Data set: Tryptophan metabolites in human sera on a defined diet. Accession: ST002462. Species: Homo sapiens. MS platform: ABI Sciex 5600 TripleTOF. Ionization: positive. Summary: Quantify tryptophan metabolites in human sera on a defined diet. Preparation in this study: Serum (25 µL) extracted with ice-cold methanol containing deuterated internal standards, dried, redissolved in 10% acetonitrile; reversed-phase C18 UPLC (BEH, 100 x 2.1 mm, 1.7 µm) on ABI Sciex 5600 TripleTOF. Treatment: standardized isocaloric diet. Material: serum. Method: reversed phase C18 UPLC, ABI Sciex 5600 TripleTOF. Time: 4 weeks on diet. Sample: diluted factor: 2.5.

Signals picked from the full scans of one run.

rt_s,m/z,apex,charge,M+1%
805,493.367,1.7e2,-,-
807,443.343,8.2e2,-,-
807,421.329,7.7e2,-,-
807,331.298,6.5e2,-,-
807,465.358,5.9e2,2,49
807,277.245,5.9e2,-,-
807,449.415,4.1e2,-,-
807,393.338,3.9e2,-,-
807,447.398,3.4e2,-,-
807,492.367,3.1e2,-,-
807,253.242,2.5e2,-,-
807,395.375,2.2e2,-,-
807,339.220,2.0e2,-,-
807,449.340,1.9e2,-,-
807,418.848,1.7e2,-,-
807,225.208,1.5e2,-,-
810,407.826,7.6e2,-,-
810,392.332,6.0e2,-,-
810,251.190,4.1e2,-,-
810,385.808,3.9e2,-,-
810,384.368,3.2e2,-,-
810,425.321,2.8e2,-,-
810,385.324,1.7e2,-,-
812,455.428,3.6e2,-,-
812,451.433,3.2e2,-,-
812,447.431,3.1e2,-,-
812,457.396,3.0e2,-,-
812,211.133,2.5e2,-,-
812,265.274,2.2e2,-,-
812,184.188,2.0e2,-,-
812,442.345,1.6e2,-,-
814,229.166,7.9e2,-,-
814,293.242,4.2e2,-,-
814,246.256,4.1e2,-,-
814,335.257,3.3e2,-,-
814,149.146,3.0e2,-,-
814,179.197,2.8e2,-,-
814,279.413,2.5e2,-,-
814,165.179,2.4e2,-,-
814,139.124,1.1e2,-,-
814,151.126,1.1e2,-,-
817,364.323,8.0e2,-,-
817,212.222,7.2e2,-,-
817,342.339,5.7e2,-,-
817,491.435,5.5e2,-,-
817,324.326,4.8e2,-,-
817,367.284,4.6e2,-,-
817,305.191,4.2e2,-,-
817,489.412,4.1e2,-,-
817,261.175,3.9e2,-,-
817,406.382,2.9e2,-,-
817,445.416,2.9e2,-,-
817,299.298,2.7e2,-,-
817,332.272,2.6e2,-,-
817,224.223,2.2e2,-,-
817,409.305,2.2e2,2,74
817,497.363,1.9e2,-,-
817,137.144,1.8e2,-,-
817,390.343,1.7e2,-,-
817,420.368,1.6e2,-,-
817,404.324,1.6e2,-,-
817,347.259,1.6e2,-,-
817,365.272,1.5e2,-,-
817,457.356,1.5e2,-,-
817,343.286,1.3e2,-,-
819,340.321,4.5e2,-,-
819,491.906,3.8e2,-,-
819,207.195,3.3e2,-,-
819,52.021,3.3e2,-,-
819,55.045,2.8e2,-,-
819,365.234,2.2e2,-,-
819,354.264,1.7e2,-,-
819,403.823,1.6e2,-,-
819,350.291,1.3e2,-,-
821,431.436,7.6e2,-,-
821,461.374,7.3e2,-,-
821,494.886,5.9e2,-,-
821,480.362,5.0e2,-,-
821,451.319,3.7e2,-,-
821,337.312,2.8e2,-,-
821,456.390,2.2e2,-,-
821,465.019,2.0e2,-,-
821,367.377,1.4e2,-,-
821,240.125,1.1e2,-,-
823,221.198,5.9e2,-,-
823,250.204,5.7e2,-,-
823,211.191,5.5e2,-,-
823,198.205,4.4e2,-,-
823,193.178,4.3e2,-,-
823,209.175,4.2e2,-,-
823,362.343,3.8e2,-,-
823,227.187,3.6e2,-,-
823,447.873,3.5e2,2,71
823,179.160,3.3e2,-,-
823,173.150,3.2e2,-,-
823,425.856,3.2e2,-,-
823,175.165,3.1e2,-,-
823,191.162,2.8e2,-,-
823,203.184,2.6e2,-,-
823,441.351,2.6e2,-,-
823,208.192,2.6e2,-,-
823,161.147,2.4e2,-,-
823,181.176,2.3e2,-,-
823,467.348,2.1e2,-,-
823,299.253,1.9e2,-,-
823,345.317,1.5e2,-,-
823,422.809,1.4e2,-,-
823,322.243,9.0e1,-,-
826,417.815,7.6e2,-,-
826,406.320,7.4e2,2,46
826,471.369,3.2e2,-,-
826,170.170,2.3e2,-,-
826,151.162,1.2e2,-,-
826,329.267,1.2e2,-,-
826,301.171,1.0e2,-,-
830,415.366,6.9e2,-,-
833,336.287,5.7e2,-,-
833,255.259,5.3e2,-,-
833,194.135,4.0e2,-,-
833,414.834,3.9e2,-,-
833,499.047,3.5e2,-,-
833,407.328,2.5e2,-,-
833,219.234,2.4e2,-,-
833,183.155,1.8e2,-,-
833,145.135,1.8e2,-,-
833,217.202,1.5e2,-,-
833,381.350,1.5e2,-,-
833,284.251,1.4e2,-,-
833,423.818,1.4e2,-,-
833,113.142,1.1e2,-,-
833,361.208,1.1e2,-,-
833,241.277,8.5e1,-,-
835,456.666,7.0e2,3,57
835,412.825,5.3e2,-,-
835,486.023,5.3e2,3,81
835,498.913,4.8e2,-,-
835,384.304,3.9e2,-,-
835,341.352,2.6e2,-,-
835,159.153,2.6e2,-,-
835,381.267,2.6e2,-,-
835,309.239,2.5e2,-,-
835,484.705,2.3e2,-,-
835,306.273,2.0e2,-,-
835,397.879,1.6e2,-,-
835,349.227,1.3e2,-,-
835,263.215,1.2e2,-,-
837,282.309,7.5e2,-,-
837,204.159,4.2e2,-,-
837,379.252,3.3e2,-,-
837,313.308,2.7e2,-,-
837,305.268,1.8e2,-,-
837,433.341,1.7e2,-,-
837,349.323,1.6e2,-,-
837,499.713,1.2e2,-,-
840,172.150,6.3e2,-,-
840,425.333,5.2e2,1,30
840,476.898,4.4e2,2,56
840,306.312,3.5e2,-,-
840,446.870,2.5e2,-,-
840,125.106,1.9e2,-,-
840,171.118,1.7e2,-,-
840,453.359,1.6e2,-,-
840,237.208,1.6e2,-,-
840,470.363,1.5e2,-,-
840,469.383,1.3e2,-,-
840,181.140,6.8e1,-,-
842,474.361,3.6e2,-,-
842,351.267,3.4e2,-,-
842,411.390,2.9e2,-,-
842,339.254,2.5e2,-,-
842,236.194,2.5e2,-,-
842,205.106,2.3e2,-,-
842,433.415,2.1e2,-,-
842,464.399,1.9e2,-,-
842,405.416,1.5e2,-,-
842,467.426,1.2e2,-,-
844,447.334,4.7e2,-,-
844,454.880,3.5e2,-,-
844,253.243,3.0e2,-,-
844,465.445,2.8e2,-,-
844,391.396,2.7e2,-,-
844,341.131,1.3e2,-,-
846,443.859,7.9e2,-,-
846,498.061,4.1e2,-,-
846,490.696,4.1e2,-,-
846,247.217,3.7e2,-,-
846,407.433,2.3e2,-,-
846,189.167,2.0e2,-,-
846,424.853,1.5e2,-,-
846,283.291,1.3e2,-,-
849,276.664,3.9e2,-,-
851,459.298,4.5e2,-,-
851,393.336,3.0e2,-,-
851,413.828,2.0e2,-,-
851,104.115,1.3e2,-,-
851,405.308,1.1e2,-,-
851,261.234,1.1e2,-,-
853,313.270,6.4e2,-,-
853,269.238,4.8e2,-,-
853,270.235,2.8e2,-,-
853,476.688,1.2e2,-,-
856,446.366,8.1e2,-,-
856,447.399,5.5e2,-,-
856,409.412,3.4e2,-,-
856,421.844,2.9e2,-,-
856,445.008,1.5e2,-,-
856,313.322,8.2e1,-,-
858,334.285,3.8e2,-,-
858,446.664,3.3e2,3,79
858,473.417,2.5e2,-,-
858,217.127,2.2e2,-,-
858,431.984,2.1e2,-,-
858,173.095,1.4e2,-,-
858,153.106,1.2e2,-,-
858,179.160,1.1e2,-,-
858,69.998,9.7e1,-,-
858,153.141,7.5e1,-,-
860,449.411,6.4e2,-,-
860,304.258,5.1e2,-,-
860,91.061,4.5e2,-,-
860,477.369,3.7e2,-,-
860,303.265,2.9e2,-,-
860,373.349,2.8e2,-,-
860,195.156,2.6e2,-,-
860,205.164,2.4e2,-,-
860,383.334,2.2e2,-,-
860,259.232,2.1e2,-,-
860,367.341,2.0e2,-,-
860,398.809,1.0e2,-,-
860,198.170,1.0e2,-,-
863,212.186,5.5e2,-,-
863,475.392,4.5e2,2,66
863,380.290,3.8e2,-,-
863,371.230,3.8e2,-,-
863,165.142,3.5e2,-,-
863,200.185,2.9e2,-,-
863,483.906,2.8e2,-,-
863,147.129,2.5e2,-,-
863,492.422,2.0e2,-,-
863,98.969,1.7e2,-,-
863,338.264,1.7e2,-,-
863,257.201,1.3e2,-,-
865,289.673,4.9e2,-,-
865,462.348,3.8e2,-,-
865,300.180,7.1e1,-,-
867,245.251,6.4e2,1,18
867,223.192,2.7e2,-,-
867,291.260,1.2e2,-,-
867,143.972,6.7e1,-,-
869,472.884,7.5e2,2,74
869,172.149,7.4e2,-,-
869,493.418,5.7e2,-,-
869,279.189,4.7e2,1,25
869,473.348,4.4e2,-,-
869,464.871,3.1e2,-,-
869,403.318,2.9e2,-,-
869,393.340,2.6e2,-,-
869,461.890,2.0e2,-,-
869,372.297,1.7e2,-,-
869,491.359,1.6e2,-,-
869,372.402,1.5e2,-,-
869,352.357,1.2e2,-,-
869,419.299,8.9e1,-,-
872,291.300,7.5e2,1,24
872,194.134,4.9e2,-,-
872,156.153,4.5e2,-,-
872,155.121,4.5e2,-,-
872,283.271,3.6e2,-,-
872,495.366,2.5e2,3,118
872,343.369,2.4e2,-,-
872,309.240,2.0e2,-,-
872,273.286,2.0e2,-,-
872,494.384,1.4e2,-,-
872,123.109,1.3e2,-,-
872,57.056,6.0e1,-,-
874,489.339,8.3e2,-,-
874,297.274,7.3e2,-,-
874,442.353,5.3e2,2,45
874,450.866,5.1e2,-,-
874,354.233,3.9e2,-,-
874,404.827,3.2e2,-,-
874,480.691,3.2e2,3,82
874,239.261,2.9e2,-,-
874,431.362,2.6e2,-,-
874,479.038,2.1e2,3,121
874,417.309,1.8e2,-,-
874,399.304,1.6e2,-,-
874,115.121,1.5e2,-,-
874,271.272,1.5e2,-,-
874,372.364,1.2e2,-,-
876,466.011,3.1e2,-,-
876,319.258,2.4e2,-,-
876,235.229,2.0e2,-,-
876,371.144,1.9e2,-,-
876,337.269,1.7e2,-,-
876,219.232,1.7e2,-,-
876,439.874,1.7e2,-,-
876,368.226,1.3e2,-,-
876,477.373,1.3e2,-,-
876,103.964,7.5e1,-,-
879,395.265,6.3e2,-,-
879,471.432,5.9e2,1,25
879,389.312,3.7e2,1,33
879,441.349,3.0e2,-,-
879,278.239,2.4e2,-,-
879,397.260,1.9e2,-,-
879,489.417,1.9e2,-,-
879,415.320,1.7e2,-,-
879,420.363,1.5e2,-,-
879,267.261,7.8e1,-,-
881,270.272,3.0e2,-,-
881,428.852,2.0e2,1,37
881,205.179,1.0e2,-,-
883,431.330,7.9e2,2,52
883,240.258,6.5e2,-,-
883,485.368,6.1e2,-,-
883,361.210,4.7e2,-,-
883,296.291,4.7e2,-,-
883,423.314,4.2e2,-,-
883,412.825,4.1e2,-,-
883,450.345,4.1e2,-,-
883,192.155,3.4e2,-,-
883,420.338,3.4e2,-,-
883,293.237,3.0e2,-,-
883,275.190,2.8e2,-,-
883,451.333,2.7e2,3,91
883,404.323,2.6e2,-,-
883,327.250,2.4e2,-,-
883,371.862,2.4e2,-,-
883,349.223,2.3e2,-,-
883,436.658,2.1e2,-,-
883,351.342,2.0e2,-,-
883,291.253,1.9e2,-,-
883,381.313,1.8e2,-,-
883,139.123,1.8e2,-,-
883,348.292,1.6e2,-,-
883,393.257,1.5e2,-,-
883,220.204,1.5e2,-,-
883,220.135,1.5e2,-,-
883,300.179,1.5e2,-,-
883,351.173,1.3e2,-,-
883,167.050,1.3e2,-,-
883,131.097,1.1e2,-,-
883,215.149,1.0e2,-,-
883,329.270,9.8e1,-,-
883,499.431,9.7e1,-,-
883,467.383,8.6e1,-,-
886,165.143,7.0e2,-,-
886,170.170,5.7e2,-,-
886,237.209,5.3e2,-,-
886,147.130,4.4e2,-,-
886,153.142,3.5e2,-,-
886,226.240,2.2e2,-,-
886,451.338,1.9e2,3,132
886,409.814,1.7e2,-,-
886,359.335,1.6e2,-,-
886,378.367,1.2e2,-,-
886,295.186,8.5e1,-,-
886,100.964,6.4e1,-,-
888,459.339,4.9e2,-,-
888,358.343,1.4e2,-,-
888,433.384,9.3e1,-,-
890,221.198,6.9e2,-,-
890,250.204,6.0e2,-,-
890,266.201,5.0e2,-,-
890,211.190,4.9e2,-,-
890,482.400,3.0e2,-,-
890,498.389,2.3e2,-,-
890,497.400,1.9e2,-,-
890,402.820,1.6e2,-,-
890,387.297,1.5e2,-,-
890,313.180,1.3e2,-,-
890,420.798,8.9e1,-,-
890,452.004,7.3e1,-,-
892,407.288,7.3e2,-,-
892,493.395,5.2e2,2,55
892,121.111,2.9e2,-,-
892,479.389,2.8e2,-,-
892,149.110,2.6e2,-,-
892,251.227,2.5e2,-,-
892,490.917,1.6e2,-,-
892,178.139,1.6e2,-,-
892,481.289,1.3e2,-,-
892,299.257,1.0e2,-,-
892,239.259,7.0e1,-,-
895,253.187,6.1e2,-,-
895,137.144,3.6e2,-,-
895,97.072,2.9e2,-,-
895,105.078,2.3e2,-,-
895,123.091,1.4e2,-,-
895,403.821,1.2e2,-,-
895,188.073,7.8e1,-,-
897,395.147,5.6e2,-,-
897,283.256,3.0e2,-,-
897,444.384,2.1e2,-,-
897,374.346,1.9e2,-,-
897,347.302,1.6e2,-,-
897,476.378,1.6e2,-,-
897,257.204,1.2e2,-,-
897,373.315,1.2e2,-,-
